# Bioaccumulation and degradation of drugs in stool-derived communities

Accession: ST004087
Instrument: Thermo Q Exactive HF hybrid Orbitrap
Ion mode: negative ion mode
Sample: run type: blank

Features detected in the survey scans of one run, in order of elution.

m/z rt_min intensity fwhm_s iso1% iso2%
228.0698 0.34 1.2e5 12 - -
194.9051 0.34 1.0e5 1 - -
137.0236 0.34 9.2e4 2 - -
165.0745 0.34 7.6e4 4 - -
142.0503 0.34 7.3e4 4 - -
230.8820 0.34 6.5e4 2 - -
235.9085 0.34 5.9e4 2 - -
339.8387 0.34 5.9e4 2 - -
177.9027 0.34 5.7e4 2 - -
149.9939 0.34 5.3e4 3 - -
98.9060 0.34 4.8e4 2 - -
388.8415 0.34 4.8e4 1 - -
334.8636 0.34 4.6e4 2 - -
298.9431 0.34 4.5e4 3 - -
315.8335 0.34 4.4e4 2 - -
223.9082 0.34 4.4e4 2 - -
135.0100 0.34 4.4e4 2 - -
223.9001 0.34 4.3e4 1 - -
136.0397 0.34 4.2e4 3 - -
192.9326 0.34 4.2e4 2 - -
212.9158 0.34 3.7e4 1 - -
238.9153 0.34 3.6e4 1 - -
150.0012 0.34 3.5e4 2 - -
89.0043 0.34 3.4e4 2 - -
135.9703 0.35 2.5e5 3 - -
386.8415 0.35 2.3e5 2 - -
180.8992 0.35 2.0e5 3 - -
160.8414 0.35 2.0e5 3 - -
340.8359 0.35 1.1e5 2 - -
92.0061 0.35 7.9e4 4 - -
195.0297 0.35 7.8e4 2 - -
90.9866 0.35 7.3e4 4 - -
170.8703 0.35 6.7e4 2 - -
190.8791 0.35 6.6e4 3 - -
124.0396 0.35 5.6e4 3 - -
111.0058 0.35 5.1e4 3 - -
164.8356 0.35 5.0e4 2 - -
244.9855 0.35 5.0e4 3 - -
137.0349 0.35 5.0e4 4 - -
180.0662 0.35 4.9e4 3 - -
326.8301 0.35 4.6e4 2 - -
126.8803 0.35 4.2e4 1 - -
215.0511 0.35 4.2e4 3 - -
376.8127 0.35 4.1e4 1 - -
262.0022 0.35 3.8e4 2 - -
103.0392 0.35 3.5e4 3 - -
281.0054 0.35 3.4e4 3 - -
225.0613 0.35 3.4e4 2 - -
217.0292 0.35 3.4e4 2 - -
145.9302 0.35 3.4e4 2 - -
248.8871 0.35 3.2e4 1 - -
115.0029 0.35 3.1e4 3 - -
172.8674 0.35 3.1e4 2 - -
128.8774 0.35 2.6e4 2 - -
192.0662 0.35 2.4e4 2 - -
136.9091 0.36 1.3e5 3 - -
114.0188 0.36 9.2e4 4 - -
149.0023 0.36 6.7e4 4 - -
129.0298 0.36 6.7e4 3 - -
335.8915 0.36 5.7e4 3 - -
109.0400 0.36 5.3e4 3 - -
179.0556 0.36 5.2e4 4 - -
128.9588 0.36 5.0e4 3 - -
222.9996 0.36 4.9e4 3 - -
96.0082 0.36 4.3e4 3 - -
245.0041 0.36 4.1e4 2 - -
367.0400 0.36 4.0e4 3 - -
403.0215 0.36 3.8e4 2 - -
180.0272 0.36 3.7e4 2 - -
118.0403 0.36 3.6e4 2 - -
327.0272 0.36 3.5e4 2 - -
106.0403 0.36 3.5e4 2 - -
109.0287 0.36 3.4e4 3 - -
153.0300 0.36 3.3e4 2 - -
180.9726 0.36 3.2e4 2 - -
296.9988 0.36 3.1e4 2 - -
183.0819 0.36 3.1e4 3 - -
395.0149 0.36 2.9e4 2 - -
449.0435 0.36 2.9e4 2 - -
385.0118 0.36 2.9e4 2 - -
164.9964 0.36 2.8e4 2 - -
243.0069 0.36 2.8e4 3 - -
148.0209 0.36 2.3e4 2 - -
162.8385 0.37 1.6e5 3 - -
655.4224 0.37 1.1e5 2 39 -
96.9592 0.37 9.8e4 5 - -
182.8961 0.37 5.9e4 2 - -
88.0031 0.37 3.9e4 3 - -
100.9527 0.37 3.9e4 3 - -
307.0197 0.37 3.9e4 2 - -
264.9915 0.37 3.9e4 2 - -
229.1557 0.37 3.7e4 2 - -
122.0240 0.37 3.7e4 3 - -
269.0224 0.37 3.4e4 2 - -
369.0189 0.37 3.4e4 3 - -
139.0143 0.37 3.2e4 3 - -
185.0026 0.37 2.8e4 2 - -
250.1450 0.37 1.8e5 2 - -
182.9880 0.37 5.8e4 4 - -
187.0182 0.37 5.1e4 4 - -
351.0282 0.37 4.4e4 2 - -
417.0371 0.37 4.0e4 2 - -
127.0506 0.37 3.4e4 3 - -
445.0316 0.37 3.4e4 2 - -
212.9978 0.37 3.1e4 2 - -
399.0268 0.37 2.9e4 3 - -
701.4287 0.38 6.6e4 2 - -
135.0056 0.38 5.3e4 3 - -
170.9869 0.38 5.1e4 3 - -
423.3848 0.39 2.5e5 2 25 -
395.2441 0.39 2.1e5 3 - -
130.9918 0.39 1.8e5 7 - -
223.1338 0.39 1.8e5 2 - -
583.3868 0.39 1.7e5 3 40 -
195.1386 0.39 1.4e5 2 - -
495.3696 0.39 7.1e4 2 - -
200.9977 0.39 5.7e4 4 - -
401.0423 0.39 5.5e4 3 - -
307.0026 0.39 5.5e4 4 - -
383.0152 0.39 5.4e4 4 - -
439.3797 0.40 1.6e5 2 - -
265.1481 0.40 1.4e5 1 - -
162.9818 0.40 1.1e5 7 - -
411.3120 0.40 2.1e5 2 - -
427.3069 0.40 2.0e5 2 - -
385.2965 0.40 1.9e5 2 - -
469.3543 0.40 1.1e5 2 - -
383.2441 0.41 2.4e5 2 - -
447.2242 0.41 2.3e5 2 - -
343.2492 0.41 2.3e5 2 - -
339.2177 0.41 2.3e5 1 - -
355.2128 0.41 2.2e5 2 - -
311.1866 0.41 2.0e5 2 - -
399.2753 0.41 2.0e5 1 - -
415.2341 0.41 1.9e5 3 - -
461.2400 0.41 1.9e5 3 - -
459.2240 0.41 1.8e5 3 - -
339.1452 0.41 1.8e5 3 - -
399.2024 0.41 1.7e5 2 - -
475.2186 0.41 1.7e5 4 - -
373.2234 0.41 1.6e5 2 - -
267.1239 0.41 1.5e5 2 - -
125.0236 0.41 1.5e5 2 - -
337.0296 0.41 1.5e5 6 - -
445.2445 0.41 1.5e5 3 - -
345.1191 0.41 1.5e5 3 - -
325.1660 0.41 1.4e5 2 - -
463.2190 0.41 1.4e5 3 - -
281.1396 0.41 1.4e5 3 - -
355.0203 0.41 1.4e5 6 - -
413.2183 0.41 1.3e5 2 - -
449.2034 0.41 1.3e5 3 - -
355.1401 0.41 1.3e5 3 - -
285.9087 0.41 1.3e5 7 - -
473.2394 0.41 1.1e5 3 - -
413.1819 0.41 1.1e5 2 - -
369.0358 0.41 1.1e5 6 - -
351.0089 0.41 9.8e4 6 - -
301.0484 0.41 9.7e4 4 - -
457.2448 0.41 9.5e4 3 - -
361.1872 0.42 2.5e5 2 - -
299.2229 0.42 2.5e5 2 - -
188.9975 0.42 2.5e5 2 - -
349.1510 0.42 2.5e5 2 - -
405.1774 0.42 2.5e5 2 - -
259.0012 0.42 2.4e5 6 - -
403.1612 0.42 2.4e5 2 - -
233.1030 0.42 2.3e5 1 - -
401.1820 0.42 2.3e5 3 - -
359.1349 0.42 2.3e5 3 - -
305.0231 0.42 2.3e5 4 - -
419.2290 0.42 2.3e5 2 - -
247.1187 0.42 2.3e5 2 - -
341.2700 0.42 2.2e5 2 - -
241.0717 0.42 2.2e5 3 - -
371.2079 0.42 2.2e5 2 - -
285.0981 0.42 2.1e5 3 - -
477.2350 0.42 2.1e5 3 - -
329.1243 0.42 2.1e5 2 - -
157.0500 0.42 2.1e5 3 - -
359.2078 0.42 2.0e5 2 - -
417.1775 0.42 2.0e5 3 - -
329.1971 0.42 2.0e5 2 - -
407.1931 0.42 1.9e5 3 - -
137.0600 0.42 1.9e5 3 - -
111.0443 0.42 1.9e5 3 - -
401.2182 0.42 1.9e5 2 - -
345.1919 0.42 1.9e5 2 - -
237.0354 0.42 1.9e5 3 - -
405.2137 0.42 1.8e5 3 - -
445.2084 0.42 1.8e5 3 - -
167.0708 0.42 1.8e5 3 - -
259.0825 0.42 1.8e5 2 - -
323.0139 0.42 1.8e5 6 - -
385.1872 0.42 1.8e5 2 - -
111.0076 0.42 1.7e5 3 - -
287.0324 0.42 1.7e5 4 - -
319.0389 0.42 1.7e5 4 - -
371.2442 0.42 1.7e5 2 - -
431.1931 0.42 1.7e5 3 - -
